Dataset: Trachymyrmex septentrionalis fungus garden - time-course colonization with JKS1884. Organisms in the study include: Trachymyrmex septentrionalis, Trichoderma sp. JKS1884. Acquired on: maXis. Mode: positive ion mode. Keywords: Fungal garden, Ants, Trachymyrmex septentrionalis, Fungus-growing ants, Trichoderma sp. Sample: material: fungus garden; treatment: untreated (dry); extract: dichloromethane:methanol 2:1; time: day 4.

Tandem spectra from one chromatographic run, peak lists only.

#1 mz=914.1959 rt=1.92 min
mz,intensity
136.0791,3
233.1178,2
238.0407,2
251.0928,2
252.0730,3
275.1272,2
284.0193,3
285.1800,2
290.0945,2
291.1147,6
293.1024,2
293.1709,100
294.1080,2
294.1774,15
295.1609,6
295.2271,2
296.1377,2
296.1789,4
309.1269,2
361.0118,2
469.2238,2
481.4984,2
602.0270,3
622.0223,3
643.9476,5
644.0220,18
677.7322,4
795.1727,2

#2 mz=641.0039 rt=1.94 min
mz,intensity
173.0967,13
233.0815,15
235.1292,11
239.0420,11
255.1342,10
275.1474,11
277.1635,12
295.0526,13
310.1433,15
313.0831,15
321.1320,13
323.1429,20
328.0948,11
334.9359,10
338.0275,12
339.1324,14
381.1330,11
401.1218,13
411.2378,13
448.1686,11
453.9568,12
523.2621,12
547.2449,12
582.0062,11
602.0160,100
602.1474,17
603.0399,27
604.0090,18

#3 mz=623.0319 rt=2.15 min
mz,intensity
125.9941,4
269.9377,4
287.9471,5
289.9422,6
290.9273,4
291.9379,4
331.9533,12
351.9595,8
353.9543,5
373.9639,4
393.9689,23
395.9639,4
413.9760,15
415.9728,15
455.9873,20
457.9833,7
475.9921,22
477.9890,42
478.9881,5
540.0057,100
541.0089,13
558.0161,33
559.0181,4
623.0319,99

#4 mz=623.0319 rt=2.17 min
mz,intensity
125.9929,4
269.9383,4
287.9480,4
289.9421,7
290.9281,4
329.9552,3
331.9527,12
333.9491,5
351.9589,9
352.9441,4
353.9552,4
373.9634,5
393.9690,24
395.9660,4
413.9761,15
415.9717,17
455.9866,19
457.9813,7
475.9927,24
477.9881,39
478.9845,5
540.0054,100
541.0067,11
558.0165,35
559.0208,4
623.0318,90

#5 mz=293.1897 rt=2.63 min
mz,intensity
102.0942,38
123.1174,16
131.0863,2
136.0770,3
145.0507,18
159.1202,3
173.0605,2
173.0948,5
184.1667,3
185.0987,2
187.1140,3
193.1396,3
201.0500,2
202.1070,100
203.0674,4
203.1124,10
213.1295,3
219.0489,2
221.1206,2
229.1219,2
231.1375,3
276.1265,2
284.1828,4
291.1544,4

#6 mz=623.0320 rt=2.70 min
mz,intensity
125.9942,4
269.9356,5
287.9456,4
289.9428,7
290.9269,4
291.9387,4
311.9482,4
329.9576,4
331.9540,13
351.9591,9
353.9552,5
373.9634,4
393.9690,21
395.9649,4
413.9766,13
415.9718,15
455.9867,21
457.9823,6
475.9933,22
477.9889,39
478.9880,3
540.0058,100
541.0085,12
558.0167,35
559.0181,5
623.0316,86

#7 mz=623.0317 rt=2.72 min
mz,intensity
269.9386,5
274.9324,4
287.9476,5
289.9432,7
290.9263,5
291.9394,4
311.9469,4
329.9576,5
331.9532,15
333.9483,4
351.9601,10
353.9529,5
373.9643,4
391.9741,4
393.9700,26
395.9653,5
413.9765,17
415.9724,15
455.9866,21
457.9811,8
475.9933,25
477.9885,42
478.9863,5
540.0061,100
541.0080,12
558.0151,36
559.0178,4
623.0316,95

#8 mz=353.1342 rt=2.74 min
mz,intensity
102.0572,11
105.0375,35
123.0473,5
133.1017,4
139.0873,3
140.0736,10
141.0677,6
147.0832,3
151.0406,9
157.1019,6
159.1190,5
163.1127,6
178.0509,8
179.0643,4
183.1147,5
185.0953,9
186.0778,8
190.0495,14
191.1034,3
199.1106,4
208.0611,100
209.0652,6
209.1307,3
211.1130,3
215.1085,3
218.0444,8
231.0940,7
351.1772,4

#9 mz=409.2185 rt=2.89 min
mz,intensity
104.1064,11
145.0996,17
149.0946,11
157.1046,12
165.0919,11
173.0972,15
173.1322,10
183.0959,11
186.0957,10
189.1333,14
191.0686,10
203.0715,12
221.1563,12
222.0358,11
223.0386,11
231.1412,14
233.1017,10
251.1313,11
257.1209,11
261.1078,12
263.1212,15
269.1477,11
367.1787,11
389.1534,10
391.1792,12
407.1685,33
407.2167,18
409.2205,100

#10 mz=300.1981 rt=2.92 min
mz,intensity
102.0948,36
115.0407,7
123.1188,33
128.1086,4
145.0504,12
145.0999,6
149.0613,4
157.0981,4
159.0666,22
161.0959,6
165.0904,4
173.1373,4
175.1126,4
177.0898,8
193.1397,8
202.1073,100
203.1103,14
205.1242,4
216.1242,59
217.1256,10
218.1250,4
227.1406,6
228.1219,6
242.1401,5
245.1159,4
245.1494,7
256.1934,4
284.1864,4

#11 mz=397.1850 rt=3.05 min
mz,intensity
133.1068,26
159.1147,25
163.0760,23
171.0784,20
185.0916,24
189.1227,35
191.1027,35
197.0925,21
209.1252,21
211.1152,22
221.0813,22
227.1095,22
227.1428,22
229.1223,27
245.1530,20
247.1352,22
255.1401,29
273.1518,26
287.1583,25
297.1505,29
315.1562,29
335.1806,22
343.1510,23
361.1617,35
379.1681,25
395.1616,63
395.1969,28
395.2393,100

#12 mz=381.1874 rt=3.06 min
mz,intensity
145.1022,40
147.0780,27
157.1001,32
159.1189,44
187.1135,46
195.1155,24
197.1305,27
204.0691,23
213.1254,24
220.0620,65
227.1043,23
227.1409,31
229.1238,39
241.1608,33
245.1522,22
255.1730,22
269.1519,23
271.1337,22
283.1310,25
283.1728,28
291.1598,22
299.1638,31
301.1787,22
319.1673,24
363.1823,34
365.1933,31
379.1670,42
381.1906,100

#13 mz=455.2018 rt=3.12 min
mz,intensity
119.0353,10
120.0877,11
121.0632,12
130.0672,10
132.0815,59
133.0889,13
177.0512,10
178.0554,8
178.0850,100
179.0891,14
193.0538,8
195.0279,9
199.1488,9
201.0876,11
249.0778,8
265.1400,8
267.1562,9
268.1397,8
278.1041,21
291.1612,12
296.1108,72
297.1280,13
315.1129,9
321.1319,10
349.1679,9
422.1853,10
453.2060,22
453.2384,19

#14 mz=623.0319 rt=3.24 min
mz,intensity
125.9936,4
269.9367,5
287.9462,5
289.9439,8
291.9371,4
311.9473,4
331.9536,11
333.9477,4
351.9582,10
353.9554,5
373.9636,4
393.9697,25
395.9657,5
413.9762,16
415.9717,14
455.9864,22
457.9810,7
475.9932,25
477.9892,43
478.9859,4
540.0049,99
541.0081,13
558.0165,34
559.0173,4
623.0312,100

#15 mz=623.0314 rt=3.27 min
mz,intensity
125.9934,4
269.9351,3
287.9470,5
289.9426,6
290.9272,4
291.9371,4
329.9565,5
331.9532,13
333.9496,4
351.9594,10
353.9537,5
373.9633,4
393.9709,21
395.9662,4
413.9766,14
415.9738,12
455.9872,20
457.9830,5
475.9937,24
477.9893,38
478.9879,5
540.0057,100
541.0074,12
558.0167,36
559.0200,4
623.0315,96

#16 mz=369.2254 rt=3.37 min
mz,intensity
119.0862,42
121.1031,38
131.0902,61
133.1026,59
135.0806,46
145.1019,100
147.0816,42
147.1180,67
159.1175,67
161.0983,47
171.1177,49
173.1352,58
185.1324,41
187.1503,41
189.1285,40
197.1326,47
199.1497,41
213.1625,41
225.1608,43
241.1936,56
243.1719,60
269.1896,61
287.1995,68
289.1807,52
303.1968,45
305.2101,50
367.1719,70
367.2068,44

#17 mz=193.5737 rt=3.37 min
mz,intensity
105.0727,15
107.0880,14
109.1039,14
111.0805,16
119.0887,27
133.0211,15
133.1050,12
135.0446,53
135.0812,12
135.1174,23
136.0848,13
139.0114,15
149.1026,14
154.0310,25
157.0998,15
160.0769,15
165.1314,16
169.1046,12
173.0566,14
174.1428,11
175.1058,27
182.0647,100
183.0149,14
184.9948,21
191.0710,14

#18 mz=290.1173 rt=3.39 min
mz,intensity
145.0499,3
171.1177,2
187.1469,2
202.1063,8
227.1431,3
233.0475,10
234.0507,3
236.0554,100
237.0628,3
242.0520,24
243.0564,5
245.1552,3
262.0836,14
271.0893,15
271.1456,2
290.1180,15

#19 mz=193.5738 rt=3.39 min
mz,intensity
120.0626,16
130.0476,11
131.0860,11
133.0687,10
133.1050,22
135.0470,20
136.0334,14
136.0515,21
139.0661,12
147.1205,20
150.9366,12
154.0321,10
155.0544,15
160.9731,16
163.0387,10
173.0600,55
174.0606,14
175.1518,16
179.0879,15
182.0671,100
189.0607,16
191.0702,15

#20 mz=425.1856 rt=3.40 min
mz,intensity
135.0831,10
147.0802,11
158.0909,10
159.1142,15
163.0744,10
167.0714,10
183.1154,14
236.1162,9
262.0921,10
263.1243,10
266.0762,13
269.1536,10
271.0897,12
271.1415,18
285.1517,10
290.1176,61
299.1219,48
299.1708,10
305.0949,9
317.1665,17
343.1273,9
373.1235,9
385.1473,11
405.1885,10
407.2005,10
409.1751,9
409.2191,10
423.1963,100

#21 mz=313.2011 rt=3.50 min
mz,intensity
96.0844,5
100.1150,60
101.1176,6
146.1186,100
147.1210,7
172.0370,8
173.1326,11
178.1591,14
180.0920,8
186.0546,7
187.1450,5
188.1454,13
189.0974,5
190.0508,13
198.1025,5
200.1435,17
207.1149,5
226.0871,9
228.1385,9
233.1526,5
254.1163,8
262.1566,5
263.1178,5
267.1358,5
291.1114,9
292.1279,6
309.1227,38
310.1333,6

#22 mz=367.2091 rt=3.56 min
mz,intensity
105.0723,36
107.0879,39
145.1019,49
147.0805,37
157.1017,40
159.1179,43
161.0967,52
161.1339,54
173.0972,38
173.1332,46
187.1112,44
197.1321,40
199.1503,50
206.0456,37
213.1271,44
215.1432,45
223.1457,41
227.1445,64
241.1591,100
245.1538,53
255.1745,39
283.1682,55
285.1836,53
287.1992,45
301.1769,69
303.1957,53
365.1946,75
367.2074,63

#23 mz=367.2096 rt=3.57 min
mz,intensity
105.0728,60
119.0875,57
133.1029,55
145.1040,54
147.1169,56
159.1161,87
161.1336,73
163.0772,53
171.1182,63
173.1323,55
185.1320,46
187.1115,57
187.1508,60
197.1314,48
199.1510,61
201.1290,56
206.0462,68
241.1568,80
243.1396,43
257.1919,50
259.1652,49
275.1973,47
283.1687,58
285.1834,94
301.1807,61
303.1949,64
365.1561,46
365.1915,100

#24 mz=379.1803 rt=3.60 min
mz,intensity
105.0721,4
119.0874,3
145.1027,4
166.0510,10
171.1166,4
178.0511,17
199.1167,4
209.1377,3
213.1292,5
215.1101,4
220.0607,6
220.0975,100
221.1017,11
225.1632,4
227.1467,3
229.1186,5
234.1131,37
241.1561,4
247.0957,4
269.1566,5
271.1668,4
281.1473,4
285.1475,3
293.1393,8
299.1599,6
331.1530,5
377.1628,13
377.2263,5

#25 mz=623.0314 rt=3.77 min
mz,intensity
247.9315,3
287.9466,4
289.9426,7
290.9283,4
291.9400,4
309.9512,3
329.9575,3
331.9516,13
333.9492,4
351.9591,9
353.9537,5
373.9648,4
393.9693,24
395.9674,4
413.9756,17
415.9715,16
455.9869,20
457.9833,7
475.9922,21
477.9882,40
478.9891,4
540.0063,100
541.0065,11
558.0161,33
559.0184,3
623.0315,90

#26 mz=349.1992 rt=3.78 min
mz,intensity
105.0730,44
109.1028,40
131.0862,42
145.1015,79
147.1178,45
157.1031,63
159.1180,89
163.0758,47
169.1013,51
171.1184,96
173.1330,76
183.1192,49
185.1311,50
195.1176,40
197.1339,49
199.1464,40
225.1649,52
227.1461,40
241.1579,43
241.1956,62
251.1802,60
257.1896,41
269.1892,95
283.1350,41
285.1845,65
287.2015,93
313.1841,42
331.1908,100

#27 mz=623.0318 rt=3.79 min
mz,intensity
125.9935,4
269.9371,4
287.9456,5
289.9425,6
290.9286,3
291.9383,4
309.9510,3
329.9575,4
331.9531,14
333.9474,5
351.9580,9
353.9538,6
373.9634,4
393.9692,23
395.9636,5
411.9804,4
413.9762,16
415.9720,15
455.9869,22
457.9819,5
475.9925,25
477.9887,39
478.9821,4
540.0046,100
541.0078,12
558.0161,34
559.0178,4
623.0312,90

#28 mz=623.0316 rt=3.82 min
mz,intensity
125.9940,4
247.9329,3
269.9373,5
287.9478,4
289.9430,6
290.9264,5
291.9391,4
329.9554,4
331.9521,12
333.9488,3
351.9591,9
353.9535,4
373.9629,4
391.9708,3
393.9691,22
395.9651,4
413.9747,15
415.9720,14
455.9870,20
457.9822,6
475.9914,22
477.9881,38
478.9877,5
540.0052,100
541.0081,10
558.0156,33
559.0178,4
623.0308,87

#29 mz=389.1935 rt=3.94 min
mz,intensity
109.1041,11
121.1040,10
149.0250,6
161.0973,8
164.0351,9
165.0144,9
166.0543,14
173.0909,6
175.1112,6
178.0511,20
183.1006,9
194.0448,8
197.0714,6
204.0266,7
214.0883,7
222.0367,19
227.1449,7
232.0961,37
234.1134,7
250.1044,13
278.0969,10
287.2071,6
315.1543,7
347.1913,9
355.2592,6
361.1501,7
387.1742,15
389.1913,100

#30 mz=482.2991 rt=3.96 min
mz,intensity
98.0979,3
126.0935,4
162.1291,4
190.1595,6
202.1619,3
361.1882,2
375.2057,8
376.2083,3
379.2014,5
393.2165,12
394.2203,5
397.2128,3
423.2634,3
433.2473,95
434.2512,30
435.2513,4
451.2582,100
452.2612,30
453.2621,5
482.3001,55

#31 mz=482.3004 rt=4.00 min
mz,intensity
126.0915,2
162.1284,5
178.1628,2
180.1748,2
190.1602,4
202.1588,3
361.1880,2
375.2052,9
376.2120,4
379.2020,5
393.2138,11
394.2243,5
397.2086,4
405.2514,3
423.2647,4
433.2474,97
434.2501,29
435.2563,4
451.2575,100
452.2615,28
453.2606,3
482.2987,53

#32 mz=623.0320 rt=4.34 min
mz,intensity
269.9372,5
287.9483,5
289.9430,6
290.9264,4
291.9370,5
311.9465,3
329.9582,4
331.9526,12
333.9464,3
351.9597,8
352.9424,3
353.9558,4
373.9638,4
393.9695,22
395.9654,4
413.9753,14
415.9717,13
455.9869,21
457.9828,7
475.9929,22
477.9887,39
478.9871,5
540.0054,100
541.0087,12
558.0153,33
559.0180,4
623.0312,84

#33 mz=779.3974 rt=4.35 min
mz,intensity
144.0690,7
161.0912,19
162.0985,4
211.1486,4
241.1232,3
258.1451,100
259.1462,16
260.1517,4
268.0955,27
269.1033,6
296.0919,60
297.0953,13
299.1660,7
355.1841,4
373.1996,10
374.2104,4
375.2156,4
377.2194,4
391.2065,4
409.1737,17
410.1833,3
411.2827,3
417.1932,4
421.2052,3
427.2487,18
428.2517,4
461.2202,4
463.1957,4

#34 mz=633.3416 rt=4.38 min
mz,intensity
145.0696,3
147.0839,2
171.0795,11
172.0869,2
185.0959,2
189.0903,55
190.0966,8
227.1447,4
248.1260,2
253.1594,6
271.1667,9
272.1681,3
299.1636,19
300.1659,6
315.1512,3
315.1941,3
317.1747,100
318.1793,21
319.1842,6
339.1540,3
353.2274,6
407.2001,2

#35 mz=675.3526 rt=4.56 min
mz,intensity
185.0975,4
203.1079,6
217.0859,4
285.1521,3
313.1791,37
314.1834,7
331.1894,100
332.1932,14
345.1685,9
345.2404,3
346.1723,3
353.1703,4

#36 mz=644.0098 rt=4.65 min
mz,intensity
187.0758,21
188.0793,3
211.1308,2
269.1523,5
313.1802,3
315.1574,100
316.1609,15
331.1907,9
332.1872,3
407.1348,2
622.0173,2

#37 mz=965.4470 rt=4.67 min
mz,intensity
113.0232,2
147.0439,4
177.0604,5
201.0519,3
311.1330,2
316.1668,4
321.1334,2
333.1387,2
337.1417,100
338.1441,17
339.1496,11
355.1534,6
363.1862,2
501.2862,2
531.2802,2
622.0379,2
651.3216,2

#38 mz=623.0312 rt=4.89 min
mz,intensity
269.9368,4
287.9463,4
289.9427,7
290.9254,4
291.9384,5
331.9527,11
333.9509,4
351.9583,8
353.9544,4
393.9700,21
395.9637,4
413.9766,13
415.9710,14
455.9860,18
457.9850,6
475.9922,24
477.9889,40
478.9862,5
540.0055,100
541.0077,12
558.0165,35
559.0151,4
623.0311,99

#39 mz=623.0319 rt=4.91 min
mz,intensity
269.9386,4
287.9468,5
289.9435,7
290.9259,4
291.9386,5
329.9591,4
331.9532,10
333.9486,5
351.9583,8
352.9470,4
353.9543,6
373.9632,5
391.9748,4
393.9705,26
395.9662,5
413.9753,14
415.9713,14
455.9860,23
457.9825,7
475.9942,27
477.9883,38
478.9835,4
540.0054,100
541.0072,12
558.0151,36
559.0190,4
623.0309,98

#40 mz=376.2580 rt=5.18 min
mz,intensity
125.0730,2
126.0575,2
191.1189,1
208.1440,4
209.1284,18
210.1187,2
210.1272,2
218.1287,7
219.1143,3
274.1900,1
275.1749,10
276.1791,2
292.2007,27
293.1865,16
294.1889,3
302.1852,31
303.1891,5
343.2241,1
358.2473,3
359.2488,1
376.2578,100

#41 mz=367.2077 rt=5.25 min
mz,intensity
107.0887,3
109.0680,3
121.1065,3
129.0736,3
135.0829,3
149.1004,3
170.1172,5
171.1255,3
174.1018,3
189.0911,3
191.1095,3
193.0810,3
195.0997,4
203.0584,3
206.1212,3
207.0987,100
208.1016,8
221.1127,14
224.1287,5
233.1216,3
243.1432,4
247.0834,3
273.1007,4
289.1422,4
317.2055,3
333.2015,15
334.2079,3
334.2398,3

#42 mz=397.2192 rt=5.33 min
mz,intensity
123.1210,83
137.1041,50
138.0511,43
161.1340,81
173.0981,63
185.1382,80
187.1132,53
189.1644,43
191.0612,43
199.0458,49
201.0999,50
201.1261,100
203.1756,49
207.0942,49
209.0325,45
217.1228,49
221.1147,45
227.0383,43
241.1962,43
244.0013,60
247.0890,49
250.1534,46
259.1702,49
300.2876,60
351.1711,59
357.2042,65
358.2016,69
376.3025,45

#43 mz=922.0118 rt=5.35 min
mz,intensity
107.0871,2
161.0965,2
163.0751,3
175.1131,2
183.1030,2
184.0746,10
191.1075,2
209.1161,2
211.1145,2
219.1083,2
249.1047,2
251.1303,2
259.1061,2
263.1293,2
323.1161,2
327.1559,2
335.1781,2
337.1217,2
365.1581,2
369.1940,2
369.2335,2
407.2017,2
437.1839,2
550.3325,2
789.9978,3
919.4946,2
920.4433,2
922.0151,100

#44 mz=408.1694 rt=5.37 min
mz,intensity
121.0296,25
122.0305,2
149.0611,100
150.0646,8
167.0728,11
195.1003,4
217.0842,13
223.0279,2
235.0943,5
241.0419,5
259.0483,38
260.0529,5
269.0689,3
277.0599,4
279.0911,3
287.0799,25
297.0996,11
313.0929,5
315.1104,46
316.1144,6
333.1204,3

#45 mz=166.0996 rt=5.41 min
mz,intensity
95.0520,17
95.0872,2
96.0565,3
103.0552,3
105.0701,3
109.0672,2
110.0377,7
111.0488,3
115.0578,2
121.0314,32
121.0672,5
123.0459,100
123.0814,3
124.0496,9
149.0604,6
151.0769,40
152.0789,3

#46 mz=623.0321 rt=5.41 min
mz,intensity
125.9939,4
287.9491,4
289.9438,5
290.9276,4
329.9584,4
331.9542,10
351.9596,8
353.9523,4
373.9632,4
393.9692,21
395.9654,5
413.9766,12
415.9718,14
455.9870,19
457.9808,6
475.9926,22
477.9882,37
478.9879,4
540.0064,100
541.0084,12
558.0172,34
559.0200,4
623.0316,100

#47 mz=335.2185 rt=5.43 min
mz,intensity
107.0919,8
109.0992,9
119.0861,10
121.1080,12
133.1024,8
135.1223,7
137.0960,5
143.0874,5
147.1152,12
149.0611,5
149.1331,5
157.1076,6
159.1174,9
161.1339,13
163.1155,6
165.1246,5
173.1362,5
177.1624,6
185.1309,6
195.0950,6
197.1286,6
215.1438,7
229.1987,6
247.0876,5
271.2041,11
287.2031,7
294.2415,10
335.2183,100

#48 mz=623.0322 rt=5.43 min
mz,intensity
287.9482,4
289.9428,5
331.9527,10
351.9602,8
353.9550,4
373.9630,4
393.9704,21
413.9760,13
415.9725,13
455.9885,17
457.9814,5
475.9925,18
477.9879,37
540.0056,93
541.0115,11
558.0176,31
623.0316,100

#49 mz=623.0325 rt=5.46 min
mz,intensity
289.9430,6
290.9268,4
291.9388,4
329.9588,4
331.9533,10
333.9504,4
351.9593,9
353.9533,5
393.9703,20
395.9659,5
413.9757,14
415.9713,11
455.9875,18
457.9834,6
475.9929,19
477.9894,36
540.0051,99
541.0070,12
558.0168,30
559.0191,4
623.0319,100

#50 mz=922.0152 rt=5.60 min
mz,intensity
120.0847,2
150.0654,2
151.1097,2
161.0582,2
169.1012,2
171.1136,2
184.0739,11
212.1094,3
219.1013,2
220.1555,2
225.1228,3
226.1178,4
249.1079,3
261.1059,3
289.1448,3
339.1836,2
360.1714,2
368.1579,2
399.3170,3
459.3480,3
465.2914,2
497.2664,2
507.2542,2
512.7650,3
515.2626,3
548.2917,2
577.3165,2
922.0104,100

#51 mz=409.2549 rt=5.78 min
mz,intensity
102.0908,8
107.0880,7
113.0276,8
123.0800,8
123.1204,10
156.0411,16
165.1342,9
169.0482,62
173.0136,7
183.0642,21
184.0736,8
187.1432,9
211.0945,9
224.1290,11
225.1082,19
226.1167,17
236.1668,7
239.0923,12
245.0667,8
251.0893,8
279.2028,8
280.1613,32
281.1450,15
294.2465,8
321.1649,100
323.1753,12
349.2587,9
362.2571,8
